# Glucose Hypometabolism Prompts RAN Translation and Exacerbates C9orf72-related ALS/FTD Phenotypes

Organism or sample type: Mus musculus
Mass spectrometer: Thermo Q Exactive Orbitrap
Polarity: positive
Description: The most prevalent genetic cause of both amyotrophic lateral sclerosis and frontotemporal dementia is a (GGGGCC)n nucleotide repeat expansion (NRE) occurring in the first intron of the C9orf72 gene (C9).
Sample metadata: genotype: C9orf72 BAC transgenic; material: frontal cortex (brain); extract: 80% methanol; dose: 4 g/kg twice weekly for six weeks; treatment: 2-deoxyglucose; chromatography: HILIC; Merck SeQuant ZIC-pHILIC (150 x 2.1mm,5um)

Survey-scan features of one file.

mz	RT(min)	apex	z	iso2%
237.910	9.02	5.0e4	-	-
288.143	9.02	3.7e4	-	-
197.089	9.04	3.3e5	-	-
294.144	9.04	1.1e5	-	-
230.113	9.04	7.7e4	-	-
185.053	9.04	7.0e4	-	-
182.092	9.04	6.4e4	-	-
274.113	9.04	6.2e4	-	-
281.112	9.04	5.1e4	-	-
213.063	9.04	3.7e4	-	-
393.296	9.04	3.7e4	-	-
253.179	9.04	3.5e4	-	-
111.055	9.06	1.7e5	-	-
96.044	9.06	1.5e5	-	-
177.086	9.06	1.2e5	-	-
277.088	9.06	1.1e5	-	-
340.197	9.06	9.4e4	-	-
112.075	9.06	8.0e4	-	-
129.102	9.06	6.8e4	-	-
406.130	9.06	6.5e4	-	-
92.070	9.06	4.2e4	-	-
154.049	9.09	9.6e4	-	-
260.123	9.09	4.8e4	-	-
150.055	9.09	4.8e4	-	-
173.078	9.09	4.4e4	-	-
277.121	9.09	4.4e4	-	-
174.112	9.09	3.9e4	-	-
200.102	9.09	3.9e4	-	-
176.128	9.11	3.2e5	1	-
154.086	9.11	2.0e5	-	-
205.068	9.11	1.7e5	-	-
296.095	9.11	1.0e5	-	-
162.087	9.11	9.5e4	-	-
338.181	9.11	7.3e4	-	-
234.144	9.11	6.9e4	-	-
231.133	9.11	5.7e4	-	-
128.081	9.11	4.7e4	-	-
467.248	9.11	3.9e4	-	-
117.065	9.11	3.9e4	-	-
124.087	9.13	4.4e5	-	-
235.912	9.13	2.1e5	-	-
258.109	9.13	1.2e5	-	-
109.076	9.13	1.0e5	-	-
169.097	9.13	5.8e4	-	-
189.134	9.13	4.4e4	-	-
203.102	9.15	5.1e5	-	-
103.086	9.15	1.4e5	-	-
170.969	9.15	1.3e5	-	-
291.117	9.15	9.3e4	-	-
170.095	9.15	7.1e4	-	-
188.139	9.15	6.8e4	-	-
160.071	9.15	6.3e4	-	-
159.076	9.15	5.3e4	-	-
266.122	9.15	4.9e4	-	-
188.102	9.15	4.4e4	-	-
441.154	9.15	4.2e4	-	-
246.144	9.15	3.8e4	-	-
147.983	9.15	3.6e4	-	-
331.001	9.15	3.5e4	-	-
226.047	9.15	3.5e4	-	-
193.081	9.15	3.5e4	-	-
213.098	9.17	5.3e5	1	-
214.090	9.17	9.9e4	-	-
248.123	9.17	9.1e4	-	-
215.063	9.17	6.8e4	-	-
235.128	9.17	5.9e4	-	-
216.133	9.17	5.4e4	-	-
215.138	9.17	5.1e4	-	-
189.123	9.17	5.0e4	-	-
255.108	9.17	4.1e4	-	-
407.109	9.17	4.0e4	-	-
295.128	9.17	3.8e4	-	-
596.215	9.19	5.7e4	-	-
188.091	9.19	5.6e4	-	-
158.081	9.19	5.3e4	-	-
108.068	9.19	4.7e4	-	-
194.102	9.21	3.5e5	-	-
147.076	9.21	2.7e5	-	-
218.113	9.21	1.9e5	-	-
174.033	9.21	1.5e5	-	-
232.128	9.21	1.2e5	-	-
144.076	9.21	1.1e5	-	-
120.065	9.21	8.4e4	-	-
191.102	9.21	7.5e4	-	-
140.070	9.21	7.3e4	-	-
261.047	9.21	5.1e4	-	-
211.996	9.21	4.1e4	-	-
106.090	9.21	4.0e4	-	-
241.079	9.21	3.6e4	-	-
245.074	9.23	4.9e5	1	-
223.092	9.23	2.2e5	-	-
273.070	9.23	1.4e5	-	-
234.133	9.23	3.5e4	-	-
197.053	9.25	3.7e5	1	-
175.071	9.25	3.1e5	-	-
86.060	9.25	1.4e5	-	-
270.045	9.25	1.0e5	-	-
158.044	9.25	7.3e4	-	-
292.027	9.25	6.5e4	-	-
365.104	9.25	3.9e4	-	-
